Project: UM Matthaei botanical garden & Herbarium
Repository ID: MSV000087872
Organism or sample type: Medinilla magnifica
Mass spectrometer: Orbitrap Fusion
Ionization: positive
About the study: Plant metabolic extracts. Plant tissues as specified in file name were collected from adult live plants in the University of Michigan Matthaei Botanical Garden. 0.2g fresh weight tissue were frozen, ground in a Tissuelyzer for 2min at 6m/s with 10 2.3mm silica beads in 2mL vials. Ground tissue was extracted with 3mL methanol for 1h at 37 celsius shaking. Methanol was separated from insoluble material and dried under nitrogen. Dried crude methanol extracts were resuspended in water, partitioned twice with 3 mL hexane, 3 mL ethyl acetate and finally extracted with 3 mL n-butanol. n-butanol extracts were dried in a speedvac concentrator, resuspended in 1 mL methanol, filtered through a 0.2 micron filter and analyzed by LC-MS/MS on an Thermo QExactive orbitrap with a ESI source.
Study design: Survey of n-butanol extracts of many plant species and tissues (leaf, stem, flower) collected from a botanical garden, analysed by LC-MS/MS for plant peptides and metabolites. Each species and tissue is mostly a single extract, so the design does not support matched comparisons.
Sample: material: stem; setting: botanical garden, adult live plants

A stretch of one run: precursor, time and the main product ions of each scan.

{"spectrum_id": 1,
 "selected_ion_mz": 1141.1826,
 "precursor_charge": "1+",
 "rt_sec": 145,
 "productMz": [188.0702, 205.0969, 146.0600, 345.0228, 747.0019, 937.1001, 144.0809, 118.0659, 277.0334, 985.4365, 1104.3873, 307.3381],
 "abundance": [1000, 318, 156, 91, 37, 28, 28, 27, 27, 24, 22, 20]}

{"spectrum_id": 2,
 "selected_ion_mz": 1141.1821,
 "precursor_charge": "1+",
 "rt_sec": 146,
 "productMz": [188.0702, 205.0967, 146.0597, 345.0235, 153.0186, 277.0354, 118.0657, 144.0806, 996.1226, 415.4041, 111.0645],
 "abundance": [1000, 325, 146, 125, 40, 38, 30, 28, 28, 26, 23]}

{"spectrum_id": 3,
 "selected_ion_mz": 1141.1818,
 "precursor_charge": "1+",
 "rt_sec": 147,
 "productMz": [188.0702, 205.0968, 345.0242, 146.0598, 277.0358, 153.0182, 118.0655, 696.1116, 640.6124, 214.9143, 82.0950],
 "abundance": [1000, 349, 138, 127, 42, 37, 36, 27, 27, 26, 21]}

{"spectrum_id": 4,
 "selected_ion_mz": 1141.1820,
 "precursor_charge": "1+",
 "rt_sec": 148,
 "productMz": [188.0701, 205.0968, 345.0215, 146.0593, 153.0178, 118.0654, 277.0334, 841.4882, 87.9200, 303.0156, 407.2734],
 "abundance": [1000, 365, 125, 101, 40, 33, 29, 25, 23, 23, 22]}

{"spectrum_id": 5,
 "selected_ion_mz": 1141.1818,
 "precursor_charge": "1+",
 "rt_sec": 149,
 "productMz": [188.0702, 205.0966, 146.0599, 345.0235, 144.0811, 159.0918, 746.9153, 277.0341, 260.7198, 153.0179, 430.9744, 899.9377, 118.0646, 111.0376, 239.1264],
 "abundance": [1000, 275, 132, 92, 43, 33, 33, 32, 28, 26, 23, 22, 22, 22, 21]}

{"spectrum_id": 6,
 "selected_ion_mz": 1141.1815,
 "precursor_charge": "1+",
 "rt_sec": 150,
 "productMz": [188.0703, 205.0970, 345.0233, 146.0598, 153.0169, 144.0807, 96.9759, 150.9247],
 "abundance": [1000, 324, 155, 127, 34, 29, 24, 23]}

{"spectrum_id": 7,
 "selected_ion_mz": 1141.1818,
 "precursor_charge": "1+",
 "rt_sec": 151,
 "productMz": [188.0704, 205.0972, 146.0599, 345.0247, 337.1584, 118.0651, 745.8447, 337.1936, 1070.6414, 591.0925, 153.0182, 663.6510, 82.8680],
 "abundance": [1000, 366, 139, 111, 77, 46, 38, 36, 35, 32, 31, 29, 29]}

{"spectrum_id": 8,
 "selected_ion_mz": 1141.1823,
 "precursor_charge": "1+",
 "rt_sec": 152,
 "productMz": [188.0703, 205.0968, 146.0596, 345.0240, 747.0414, 902.1527, 584.2383, 1107.3850, 110.8622],
 "abundance": [1000, 394, 161, 129, 65, 39, 37, 34, 32]}

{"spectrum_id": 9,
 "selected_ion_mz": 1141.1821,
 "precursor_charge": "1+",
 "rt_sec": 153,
 "productMz": [188.0702, 205.0971, 146.0599, 345.0231, 153.0187, 144.0807, 79.1063],
 "abundance": [1000, 360, 156, 102, 44, 32, 24]}

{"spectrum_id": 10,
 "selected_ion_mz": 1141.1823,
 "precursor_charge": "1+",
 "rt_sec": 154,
 "productMz": [188.0703, 205.0968, 146.0596, 345.0237, 337.1787, 337.1417, 745.8368, 277.0335, 570.3013, 406.0573, 868.7625, 914.0013, 846.9307, 82.0555, 320.2136, 833.0364, 82.8659, 129.9441],
 "abundance": [1000, 336, 137, 87, 58, 56, 51, 44, 34, 33, 33, 33, 32, 32, 31, 31, 30, 28]}

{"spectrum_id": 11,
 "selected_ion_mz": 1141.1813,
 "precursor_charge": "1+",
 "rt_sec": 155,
 "productMz": [188.0703, 205.0967, 146.0594, 345.0235, 337.0994, 337.1371, 745.8319, 650.5417, 1133.7061, 140.8439, 852.0789, 189.0726, 153.0177],
 "abundance": [1000, 327, 152, 86, 80, 65, 57, 42, 40, 38, 34, 33, 32]}

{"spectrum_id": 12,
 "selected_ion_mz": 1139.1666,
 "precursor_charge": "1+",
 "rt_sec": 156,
 "productMz": [188.0703, 205.0968, 146.0600, 745.7411, 337.1096, 337.1442, 277.0338, 1094.9999, 535.0524, 1074.1311, 439.0273, 613.9590, 495.0172, 455.0233, 159.0921, 338.9059, 460.8665, 446.7068],
 "abundance": [1000, 302, 175, 79, 62, 53, 44, 38, 36, 35, 34, 33, 33, 32, 32, 31, 30, 29]}

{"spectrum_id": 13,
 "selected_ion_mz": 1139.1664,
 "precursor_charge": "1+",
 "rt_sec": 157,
 "productMz": [188.0702, 205.0968, 146.0603, 469.0403, 277.0329, 439.0287, 535.0529, 495.0164, 553.0561, 144.0807, 118.0650, 180.8546, 201.0292, 151.1500],
 "abundance": [1000, 365, 153, 61, 43, 42, 41, 40, 36, 32, 32, 28, 27, 25]}

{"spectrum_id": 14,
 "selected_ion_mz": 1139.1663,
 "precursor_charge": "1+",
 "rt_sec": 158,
 "productMz": [188.0702, 205.0968, 146.0594, 118.0650, 277.0338, 830.3104, 505.0406, 243.0667, 342.9940, 648.8846, 206.1792, 169.9467, 120.0949, 135.8507, 133.0942, 186.0515],
 "abundance": [1000, 332, 123, 44, 43, 42, 40, 39, 36, 32, 31, 30, 29, 29, 29, 28]}

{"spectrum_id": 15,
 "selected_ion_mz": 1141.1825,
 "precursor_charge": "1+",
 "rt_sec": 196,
 "productMz": [188.0704, 205.0969, 146.0600, 345.0236, 153.0181, 337.1030, 277.0340, 745.8149, 118.0655, 159.0918, 745.6923, 337.1408],
 "abundance": [1000, 401, 134, 132, 35, 31, 30, 29, 28, 25, 24, 21]}

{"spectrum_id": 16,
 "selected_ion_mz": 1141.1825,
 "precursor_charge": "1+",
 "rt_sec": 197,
 "productMz": [188.0703, 205.0968, 146.0598, 345.0242, 277.0341, 153.0179, 118.0650, 159.0917, 144.0805],
 "abundance": [1000, 365, 142, 117, 35, 30, 29, 25, 22]}

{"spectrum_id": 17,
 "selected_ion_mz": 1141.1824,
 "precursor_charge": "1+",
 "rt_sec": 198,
 "productMz": [188.0703, 205.0969, 146.0599, 345.0235, 277.0334, 153.0181, 118.0652, 159.0913, 144.0805],
 "abundance": [1000, 323, 135, 99, 34, 33, 25, 24, 22]}

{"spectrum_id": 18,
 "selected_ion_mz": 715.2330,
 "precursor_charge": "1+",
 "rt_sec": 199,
 "productMz": [188.0703, 205.0969, 313.0700, 137.0596, 331.0803, 319.0815, 146.0600, 301.0703, 349.0913],
 "abundance": [1000, 434, 331, 150, 85, 53, 50, 28, 23]}

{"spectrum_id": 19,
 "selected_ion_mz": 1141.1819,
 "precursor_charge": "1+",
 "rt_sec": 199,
 "productMz": [188.0703, 205.0968, 146.0598, 345.0236, 153.0180, 277.0339, 118.0652, 144.0805, 159.0917],
 "abundance": [1000, 340, 140, 112, 33, 30, 29, 28, 23]}

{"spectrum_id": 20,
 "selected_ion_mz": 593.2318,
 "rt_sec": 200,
 "productMz": [188.0703, 205.0968, 227.0909, 146.0600, 155.0691, 337.1199],
 "abundance": [1000, 625, 263, 74, 28, 25]}

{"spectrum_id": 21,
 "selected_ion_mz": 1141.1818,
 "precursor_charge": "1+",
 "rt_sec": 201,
 "productMz": [188.0704, 205.0969, 146.0599, 345.0235, 277.0340, 118.0652, 153.0181, 159.0913, 144.0807],
 "abundance": [1000, 346, 135, 123, 32, 31, 30, 23, 22]}

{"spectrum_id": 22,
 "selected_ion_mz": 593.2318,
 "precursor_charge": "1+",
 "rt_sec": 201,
 "productMz": [188.0704, 205.0969, 227.0910, 146.0596, 155.0695],
 "abundance": [1000, 496, 156, 41, 20]}

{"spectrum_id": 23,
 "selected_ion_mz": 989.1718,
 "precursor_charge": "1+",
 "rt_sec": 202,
 "productMz": [188.0703, 205.0967, 146.0599, 747.1246],
 "abundance": [1000, 414, 101, 36]}

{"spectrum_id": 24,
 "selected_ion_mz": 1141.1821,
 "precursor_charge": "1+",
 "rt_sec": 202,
 "productMz": [188.0703, 205.0968, 146.0598, 345.0235, 153.0184, 277.0343, 159.0914, 118.0654],
 "abundance": [1000, 339, 144, 123, 33, 31, 23, 22]}

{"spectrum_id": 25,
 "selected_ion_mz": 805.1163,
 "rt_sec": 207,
 "productMz": [277.0336, 278.0370, 279.0388, 303.0132, 304.0167, 305.0177, 280.0414, 306.0218, 745.5858, 153.0178, 547.8219, 337.1957, 337.1260, 343.8540, 127.0384, 172.9218],
 "abundance": [1000, 777, 438, 293, 255, 208, 151, 74, 70, 62, 57, 43, 36, 35, 32, 22]}

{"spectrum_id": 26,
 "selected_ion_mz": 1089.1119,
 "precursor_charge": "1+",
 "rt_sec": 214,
 "productMz": [277.0339, 153.0181, 303.0130, 479.0241, 545.0348, 477.0079, 517.0383, 315.0115, 277.0613, 493.0385, 255.0501, 453.0456, 393.0211, 491.0242, 497.0747, 475.0298, 563.0529, 825.1302],
 "abundance": [1000, 976, 375, 332, 214, 139, 126, 119, 114, 111, 108, 107, 102, 90, 87, 85, 80, 75]}

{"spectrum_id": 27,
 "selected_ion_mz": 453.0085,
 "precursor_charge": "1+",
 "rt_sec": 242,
 "productMz": [453.0078, 291.0490, 291.0833, 277.0344, 434.9966, 185.0076, 407.0014, 61.9678],
 "abundance": [1000, 416, 323, 136, 100, 81, 80, 25]}

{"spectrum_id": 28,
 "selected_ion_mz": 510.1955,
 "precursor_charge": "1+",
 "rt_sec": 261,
 "productMz": [404.1519, 510.1938, 207.1013, 189.0909, 301.1432, 85.0287, 487.2648, 283.1335, 72.0690, 443.1628, 194.1803, 127.8847, 127.0418, 112.9601],
 "abundance": [1000, 956, 108, 63, 50, 38, 38, 37, 35, 35, 34, 33, 31, 27]}

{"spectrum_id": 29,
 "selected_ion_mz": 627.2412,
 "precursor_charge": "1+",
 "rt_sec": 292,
 "productMz": [627.2368, 205.0469, 337.3434, 337.3060, 430.1585, 429.1479, 484.9879, 165.0923, 592.5424, 398.0641, 257.2073, 349.7444, 326.3345],
 "abundance": [1000, 287, 123, 92, 72, 60, 49, 49, 48, 46, 44, 42, 40]}

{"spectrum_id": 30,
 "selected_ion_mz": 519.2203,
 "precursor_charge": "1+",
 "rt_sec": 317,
 "productMz": [519.2192, 291.1206, 444.1751, 337.3590, 277.1053, 233.0776, 307.1149, 234.0849, 337.3979, 82.8658, 473.3262, 223.0007, 337.3250, 248.7839, 144.0951],
 "abundance": [1000, 156, 114, 66, 54, 54, 53, 50, 38, 34, 28, 27, 27, 23, 22]}

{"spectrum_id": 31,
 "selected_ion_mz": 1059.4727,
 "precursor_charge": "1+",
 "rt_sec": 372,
 "productMz": [300.2890, 261.0366, 162.0759, 736.3509, 598.1370, 560.3190, 897.4171, 282.2792, 437.0705, 760.1945, 747.0225, 318.3009, 426.3237],
 "abundance": [1000, 555, 479, 430, 340, 127, 117, 62, 48, 45, 35, 30, 21]}

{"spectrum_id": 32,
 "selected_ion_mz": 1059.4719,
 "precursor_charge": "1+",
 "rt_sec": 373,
 "productMz": [300.2890, 261.0364, 736.3500, 162.0758, 598.1366, 560.3184, 897.4177, 282.2788, 437.0695, 760.1901, 318.3003, 1059.4598, 898.3891],
 "abundance": [1000, 602, 519, 472, 373, 178, 140, 67, 63, 60, 38, 26, 21]}

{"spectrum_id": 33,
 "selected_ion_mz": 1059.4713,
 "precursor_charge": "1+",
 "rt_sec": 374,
 "productMz": [300.2888, 261.0363, 736.3511, 598.1355, 162.0755, 897.4251, 560.3188, 760.1857, 437.0697, 757.9836, 282.2801, 981.1407, 98.9848, 756.1321, 409.2254, 116.9404, 78.1126, 170.1112],
 "abundance": [1000, 593, 587, 462, 415, 200, 156, 78, 67, 56, 54, 53, 49, 46, 43, 41, 40, 38]}

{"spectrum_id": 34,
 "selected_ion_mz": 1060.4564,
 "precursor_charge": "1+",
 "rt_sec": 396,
 "productMz": [300.2891, 736.3509, 560.3185, 898.3997, 261.0360, 282.2785, 318.2997, 745.5785, 426.3227],
 "abundance": [1000, 295, 156, 146, 93, 83, 27, 21, 21]}

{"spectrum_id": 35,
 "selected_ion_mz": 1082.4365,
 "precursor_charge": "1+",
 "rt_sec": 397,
 "productMz": [621.1021, 459.0503, 783.1548, 283.0180, 920.3826, 361.0743, 1082.4249, 645.1200, 445.0722, 271.7986, 319.3879, 395.9802, 432.3560, 337.1134, 170.1258],
 "abundance": [1000, 598, 293, 71, 69, 33, 32, 31, 30, 28, 27, 26, 24, 24, 23]}

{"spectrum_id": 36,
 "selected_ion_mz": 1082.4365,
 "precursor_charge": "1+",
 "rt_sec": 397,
 "productMz": [621.1019, 459.0502, 783.1536, 283.0188, 745.6426, 445.0718, 361.0773, 706.8127, 310.9302, 407.6619, 199.0329, 399.3961, 258.0464, 75.8722, 80.9955, 110.1068],
 "abundance": [1000, 559, 231, 52, 42, 41, 39, 34, 33, 32, 31, 31, 30, 28, 28, 25]}

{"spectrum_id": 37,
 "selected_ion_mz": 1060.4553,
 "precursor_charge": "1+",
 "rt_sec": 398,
 "productMz": [300.2890, 736.3497, 560.3190, 898.3981, 261.0363, 282.2784, 318.2990, 426.3212],
 "abundance": [1000, 369, 181, 135, 100, 72, 33, 27]}

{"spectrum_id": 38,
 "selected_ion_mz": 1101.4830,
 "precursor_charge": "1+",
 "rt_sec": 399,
 "productMz": [300.2892, 204.0863, 736.3509, 939.4305, 560.3204, 186.0754, 261.0363, 138.0550, 126.0548, 282.2780, 640.1451, 168.0655, 318.2988, 745.7090, 264.2682, 731.5977],
 "abundance": [1000, 589, 425, 350, 166, 132, 132, 110, 88, 86, 68, 67, 48, 46, 28, 21]}

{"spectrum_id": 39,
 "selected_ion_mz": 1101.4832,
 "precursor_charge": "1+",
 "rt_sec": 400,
 "productMz": [300.2893, 204.0868, 736.3553, 939.4285, 560.3166, 186.0752, 640.1530, 261.0376, 168.0644, 318.3007, 282.2776, 568.9442, 329.2838, 494.8622, 144.0643],
 "abundance": [1000, 566, 313, 305, 148, 101, 100, 84, 82, 65, 58, 55, 55, 55, 50]}

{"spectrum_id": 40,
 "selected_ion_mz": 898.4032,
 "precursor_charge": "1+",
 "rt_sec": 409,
 "productMz": [300.2892, 736.3504, 560.3187, 282.2786, 261.0362, 74.0606, 318.3003],
 "abundance": [1000, 185, 121, 91, 58, 32, 31]}

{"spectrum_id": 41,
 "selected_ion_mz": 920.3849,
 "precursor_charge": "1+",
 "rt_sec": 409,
 "productMz": [459.0503, 621.1039, 283.0175, 745.5880, 361.0729, 225.9973, 617.9286, 543.7351, 182.8934, 485.5356, 423.8854, 124.8564],
 "abundance": [1000, 594, 201, 95, 70, 47, 45, 44, 43, 41, 41, 38]}

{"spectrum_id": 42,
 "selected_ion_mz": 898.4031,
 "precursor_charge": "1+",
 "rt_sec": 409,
 "productMz": [300.2892, 736.3499, 560.3185, 282.2789, 261.0365, 74.0607, 318.2995],
 "abundance": [1000, 182, 125, 83, 73, 37, 37]}

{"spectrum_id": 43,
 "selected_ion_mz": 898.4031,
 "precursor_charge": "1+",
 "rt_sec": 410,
 "productMz": [300.2891, 736.3521, 560.3197, 282.2780, 261.0364, 74.0607, 318.2986],
 "abundance": [1000, 167, 139, 87, 58, 41, 26]}

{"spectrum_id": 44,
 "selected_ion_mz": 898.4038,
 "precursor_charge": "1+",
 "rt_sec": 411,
 "productMz": [300.2894, 736.3516, 745.6668, 560.3189, 261.0358, 272.8639, 282.2787, 318.2986, 638.2942, 204.8416, 144.0939],
 "abundance": [1000, 201, 94, 92, 66, 56, 56, 51, 41, 38, 38]}

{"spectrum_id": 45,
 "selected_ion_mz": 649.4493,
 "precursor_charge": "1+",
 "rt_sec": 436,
 "productMz": [223.1299, 177.0880, 207.0992, 253.1402, 193.1186, 369.2257, 548.0118, 299.1843, 269.1701, 253.9035, 189.1931, 283.1526, 130.9391, 255.2387, 329.6648, 179.7937, 74.0851, 54.9168],
 "abundance": [1000, 920, 496, 449, 318, 76, 75, 74, 73, 72, 71, 66, 66, 64, 63, 57, 56, 54]}

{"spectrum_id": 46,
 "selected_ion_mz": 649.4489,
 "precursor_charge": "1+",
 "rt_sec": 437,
 "productMz": [177.0881, 223.1297, 253.1399, 207.0980, 193.1190, 299.1819, 207.0788, 131.1072, 282.2079, 523.8536, 261.2104, 103.9147, 61.0645, 78.9246],
 "abundance": [1000, 924, 561, 512, 296, 78, 75, 64, 58, 58, 53, 48, 48, 46]}

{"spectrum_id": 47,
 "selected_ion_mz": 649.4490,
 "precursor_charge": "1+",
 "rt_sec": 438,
 "productMz": [223.1299, 177.0880, 253.1401, 207.0986, 193.1195, 633.5599, 262.2525, 302.8441, 119.1178, 331.8802, 171.1042, 73.9722, 59.0497],
 "abundance": [1000, 981, 667, 454, 411, 58, 57, 55, 54, 52, 49, 47, 46]}

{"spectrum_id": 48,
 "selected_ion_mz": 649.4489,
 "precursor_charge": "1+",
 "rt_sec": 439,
 "productMz": [177.0881, 223.1298, 253.1402, 207.0987, 193.1198, 59.0497, 299.1814, 369.2234, 131.1066, 407.8895, 637.1659, 384.4650, 353.9901, 179.1649, 543.6170, 64.8900],
 "abundance": [1000, 859, 544, 499, 338, 56, 52, 50, 40, 40, 40, 40, 39, 37, 36, 27]}

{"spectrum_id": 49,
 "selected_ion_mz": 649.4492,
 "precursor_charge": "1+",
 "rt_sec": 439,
 "productMz": [177.0881, 223.1298, 253.1403, 207.0987, 193.1193, 253.1167, 269.1721, 299.1810, 59.0497, 369.2218, 131.1060, 223.1076, 185.9528, 176.0160, 251.8004, 174.8989, 64.0329],
 "abundance": [1000, 933, 562, 493, 416, 68, 65, 58, 53, 49, 45, 45, 45, 44, 41, 37, 32]}

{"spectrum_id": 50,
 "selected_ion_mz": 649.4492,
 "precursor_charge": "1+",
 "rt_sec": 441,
 "productMz": [177.0881, 223.1295, 253.1405, 207.0985, 193.1199, 269.1717, 223.1080, 299.1813, 131.1066, 378.6898, 234.9155, 425.3158, 511.4761, 552.1060, 228.2870, 59.0499, 51.9086],
 "abundance": [1000, 938, 588, 509, 441, 70, 54, 54, 48, 46, 45, 45, 38, 37, 37, 31, 28]}

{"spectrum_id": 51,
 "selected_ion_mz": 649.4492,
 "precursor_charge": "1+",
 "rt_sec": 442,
 "productMz": [177.0880, 223.1298, 207.0987, 253.1407, 193.1191, 131.1063, 269.1710, 299.1828, 344.9882, 512.1339, 497.2672, 287.7968, 265.1352, 246.1035, 424.9055, 59.0500, 70.8935],
 "abundance": [1000, 817, 459, 399, 298, 66, 57, 50, 36, 36, 36, 36, 33, 32, 31, 28, 27]}

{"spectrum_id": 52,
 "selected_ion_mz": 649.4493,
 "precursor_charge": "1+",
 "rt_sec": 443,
 "productMz": [223.1299, 177.0880, 253.1406, 207.0988, 193.1194, 299.1834, 131.1067, 223.1499, 591.1848, 269.1714, 337.8311, 304.8144, 136.8946, 400.2978],
 "abundance": [1000, 953, 604, 496, 353, 77, 68, 67, 55, 54, 52, 50, 48, 46]}

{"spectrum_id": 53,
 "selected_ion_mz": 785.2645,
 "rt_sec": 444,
 "productMz": [184.0731, 397.1275, 365.1017, 457.1486, 181.0492, 185.0770, 267.0853, 197.0801, 225.0755, 245.0811, 207.0651, 337.1076, 600.5108, 167.0702, 665.2260, 746.6415],
 "abundance": [1000, 416, 261, 177, 136, 128, 95, 83, 53, 51, 50, 39, 33, 25, 21, 21]}

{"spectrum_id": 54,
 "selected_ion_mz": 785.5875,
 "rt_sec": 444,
 "productMz": [184.0731, 397.1271, 785.5901, 365.1019, 185.0767, 457.1490, 181.0491, 197.0812, 267.0874, 207.0661, 245.0813, 600.5112, 225.0753, 124.9998, 337.1074],
 "abundance": [1000, 273, 196, 152, 130, 119, 112, 56, 51, 44, 38, 38, 34, 23, 20]}

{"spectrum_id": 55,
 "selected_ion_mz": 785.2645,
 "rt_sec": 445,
 "productMz": [184.0731, 397.1275, 365.1010, 181.0492, 457.1493, 267.0858, 185.0766, 197.0802, 225.0762, 207.0655, 245.0819, 337.1077, 665.2180, 383.1111, 369.1335, 217.0864, 167.0704],
 "abundance": [1000, 574, 228, 184, 178, 105, 102, 86, 57, 56, 54, 46, 26, 26, 25, 24, 22]}

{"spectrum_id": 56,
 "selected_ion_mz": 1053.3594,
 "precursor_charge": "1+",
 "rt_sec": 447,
 "productMz": [397.1273, 365.1012, 457.1492, 181.0495, 207.0647, 197.0805, 267.0854, 245.0822, 647.2129, 395.1134, 225.0764, 209.0807, 337.1063, 167.0703, 381.1343, 746.8059, 746.6992, 707.2411],
 "abundance": [1000, 531, 485, 324, 306, 271, 245, 188, 179, 177, 152, 129, 105, 104, 88, 78, 70, 62]}

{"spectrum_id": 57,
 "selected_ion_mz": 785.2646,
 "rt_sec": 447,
 "productMz": [184.0730, 397.1276, 365.1010, 457.1485, 181.0493, 197.0804, 267.0857, 185.0767, 225.0753, 245.0815, 207.0650, 337.1082, 665.2205, 239.0912, 397.0753, 415.1389, 167.0704, 369.1315],
 "abundance": [1000, 580, 259, 219, 201, 116, 115, 93, 70, 62, 56, 44, 32, 31, 30, 27, 26, 21]}

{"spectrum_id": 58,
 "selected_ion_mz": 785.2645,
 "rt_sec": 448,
 "productMz": [184.0731, 397.1277, 365.1015, 457.1483, 181.0494, 185.0767, 267.0868, 197.0804, 207.0646, 225.0753, 245.0800, 600.5090, 337.1072, 369.1333, 167.0692, 351.0882, 124.9994],
 "abundance": [1000, 451, 254, 166, 148, 123, 93, 90, 72, 56, 52, 45, 38, 31, 20, 20, 20]}

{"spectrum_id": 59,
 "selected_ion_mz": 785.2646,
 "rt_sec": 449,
 "productMz": [184.0731, 397.1273, 365.1017, 181.0493, 185.0766, 457.1497, 267.0856, 197.0806, 207.0650, 225.0754, 245.0807, 124.9994, 337.1066, 600.5018],
 "abundance": [1000, 271, 145, 126, 118, 114, 70, 68, 47, 31, 31, 30, 30, 24]}

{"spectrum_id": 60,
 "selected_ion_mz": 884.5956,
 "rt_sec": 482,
 "productMz": [884.5859, 133.0858, 277.2160, 177.1120, 867.5686, 233.1894, 605.2394, 606.2435, 545.2191, 321.2415, 175.0962, 607.2513, 131.0697, 547.2352, 533.2201, 147.0801, 165.0908, 221.1381],
 "abundance": [1000, 621, 515, 294, 294, 272, 177, 152, 114, 113, 99, 94, 89, 83, 76, 75, 75, 56]}

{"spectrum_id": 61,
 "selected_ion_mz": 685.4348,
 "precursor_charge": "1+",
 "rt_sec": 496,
 "productMz": [685.4311, 360.0296, 359.0281, 430.0900, 91.0577, 355.0688, 239.0937, 356.0708, 167.0551, 429.0878, 299.0600, 587.4609, 285.0088, 225.0423, 673.1105, 584.3506, 70.0902],
 "abundance": [1000, 205, 156, 131, 112, 96, 90, 72, 48, 44, 43, 35, 35, 33, 31, 30, 24]}

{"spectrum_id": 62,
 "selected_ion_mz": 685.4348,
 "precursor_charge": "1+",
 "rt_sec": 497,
 "productMz": [685.4312, 360.0276, 359.0258, 91.0576, 356.0688, 225.0417, 430.0887, 355.0681, 429.0854, 239.0940, 679.0225, 547.7485, 167.0549, 226.0412, 253.1349, 223.0681, 91.0630],
 "abundance": [1000, 147, 132, 108, 83, 68, 66, 60, 55, 53, 36, 33, 30, 28, 27, 26, 25]}

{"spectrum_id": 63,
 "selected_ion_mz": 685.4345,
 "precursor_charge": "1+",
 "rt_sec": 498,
 "productMz": [685.4310, 360.0295, 359.0279, 430.0887, 239.0945, 91.0578, 225.0436, 355.0699, 299.0626, 73.0474, 337.3958, 670.7498, 379.2196, 356.0706, 378.9067, 146.0505, 351.3773],
 "abundance": [1000, 193, 162, 100, 90, 89, 88, 78, 60, 50, 49, 47, 45, 42, 42, 38, 34]}

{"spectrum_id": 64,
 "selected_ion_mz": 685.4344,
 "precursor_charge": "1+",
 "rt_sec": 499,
 "productMz": [685.4305, 359.0283, 360.0282, 91.0579, 430.0892, 239.0948, 355.0662, 225.0423, 429.0891, 167.0553, 356.0681, 674.2698, 642.4478, 95.0860, 130.0705, 53.9259],
 "abundance": [1000, 155, 140, 126, 120, 102, 72, 67, 64, 63, 58, 46, 43, 33, 29, 26]}

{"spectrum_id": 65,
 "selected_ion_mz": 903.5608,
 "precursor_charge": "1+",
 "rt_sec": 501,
 "productMz": [903.5615, 625.2627, 565.2430, 538.2571, 607.2488, 537.2488, 606.2429, 503.2420, 885.5464, 581.2754, 624.2567, 592.2646, 593.2626, 547.2287, 546.2192, 745.6055, 521.2543, 591.2542],
 "abundance": [1000, 735, 380, 337, 253, 235, 198, 144, 136, 132, 122, 86, 70, 67, 62, 58, 54, 54]}
